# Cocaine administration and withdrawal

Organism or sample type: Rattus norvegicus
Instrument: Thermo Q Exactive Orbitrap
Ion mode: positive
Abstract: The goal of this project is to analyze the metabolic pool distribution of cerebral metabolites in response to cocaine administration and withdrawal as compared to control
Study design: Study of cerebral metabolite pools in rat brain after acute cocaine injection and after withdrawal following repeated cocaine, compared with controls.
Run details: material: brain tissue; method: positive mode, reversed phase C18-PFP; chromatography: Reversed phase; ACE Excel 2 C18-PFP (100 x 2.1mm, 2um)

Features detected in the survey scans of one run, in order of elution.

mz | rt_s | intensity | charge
964.8 | 267 | 2.9e4 | -
788.3 | 267 | 2.6e4 | -
863.8 | 267 | 2.6e4 | -
329.8 | 267 | 2.6e4 | -
282.7 | 267 | 2.6e4 | -
871.6 | 267 | 8.9e4 | -
931.9 | 267 | 6.0e4 | -
933.2 | 267 | 6.0e4 | -
850.9 | 267 | 4.8e4 | 1
821.7 | 267 | 4.0e4 | -
892.6 | 267 | 3.8e4 | -
791.3 | 267 | 3.7e4 | 1
914.7 | 267 | 3.4e4 | -
788.9 | 267 | 3.3e4 | -
722.8 | 267 | 3.1e4 | 1
857.4 | 267 | 3.0e4 | -
796.4 | 267 | 2.7e4 | -
746.1 | 267 | 2.7e4 | -
803.2 | 268 | 1.1e5 | -
811.0 | 268 | 9.6e4 | 1
819.3 | 268 | 9.2e4 | 1
872.1 | 268 | 7.0e4 | 1
812.8 | 268 | 6.7e4 | -
513.5 | 268 | 5.3e4 | -
824.3 | 268 | 5.0e4 | -
684.8 | 268 | 4.7e4 | 1
849.5 | 268 | 4.5e4 | -
894.1 | 268 | 4.3e4 | -
702.6 | 268 | 4.3e4 | -
783.6 | 268 | 4.2e4 | -
890.9 | 268 | 4.1e4 | 1
807.2 | 268 | 4.1e4 | -
886.2 | 268 | 3.9e4 | 1
876.8 | 268 | 3.6e4 | 1
880.4 | 268 | 3.5e4 | -
861.7 | 268 | 2.8e4 | 1
963.5 | 268 | 2.6e4 | -
815.6 | 268 | 1.1e5 | -
247.1 | 268 | 9.6e4 | 1
818.7 | 268 | 9.5e4 | -
816.5 | 268 | 9.5e4 | 1
805.9 | 268 | 7.9e4 | -
839.1 | 268 | 7.7e4 | 1
464.9 | 268 | 7.3e4 | -
878.4 | 268 | 6.0e4 | 1
283.9 | 268 | 5.6e4 | -
812.4 | 268 | 4.6e4 | -
883.8 | 268 | 4.5e4 | 1
519.3 | 268 | 4.3e4 | -
831.2 | 268 | 4.2e4 | -
998.6 | 268 | 4.0e4 | -
789.3 | 268 | 3.8e4 | -
509.5 | 268 | 3.7e4 | -
389.3 | 268 | 3.7e4 | -
830.3 | 268 | 3.7e4 | -
470.8 | 268 | 3.6e4 | -
887.7 | 268 | 3.2e4 | -
842.4 | 268 | 3.0e4 | -
827.5 | 268 | 2.9e4 | 1
912.1 | 268 | 2.8e4 | 1
943.6 | 268 | 2.8e4 | -
905.1 | 268 | 2.8e4 | -
868.6 | 268 | 2.7e4 | -
859.6 | 268 | 2.6e4 | 1
810.5 | 269 | 8.4e4 | -
449.6 | 269 | 5.6e4 | -
450.4 | 269 | 5.1e4 | 1
516.2 | 269 | 4.8e4 | -
511.9 | 269 | 3.4e4 | -
384.3 | 269 | 3.3e4 | -
841.5 | 269 | 2.9e4 | -
856.9 | 269 | 2.8e4 | 1
823.3 | 269 | 2.6e4 | -
325.6 | 269 | 2.6e4 | -
208.3 | 269 | 1.1e5 | -
210.2 | 269 | 9.0e4 | -
699.3 | 269 | 5.5e4 | -
224.2 | 269 | 5.4e4 | -
838.5 | 269 | 5.4e4 | -
433.7 | 269 | 5.1e4 | -
231.2 | 269 | 5.0e4 | -
255.2 | 269 | 4.2e4 | -
269.0 | 269 | 3.0e4 | -
434.6 | 269 | 2.9e4 | -
258.2 | 269 | 2.7e4 | -
846.1 | 269 | 2.6e4 | -
340.2 | 269 | 2.6e4 | -
539.9 | 269 | 6.9e4 | -
528.9 | 269 | 6.1e4 | -
268.0 | 269 | 4.8e4 | -
541.3 | 269 | 4.3e4 | -
535.6 | 269 | 3.4e4 | -
300.3 | 269 | 2.8e4 | -
715.4 | 269 | 2.6e4 | -
713.8 | 270 | 3.5e4 | -
551.0 | 271 | 6.5e4 | -
552.3 | 271 | 5.1e4 | -
542.3 | 271 | 3.5e4 | -
553.7 | 271 | 3.2e4 | -
538.2 | 271 | 2.9e4 | -
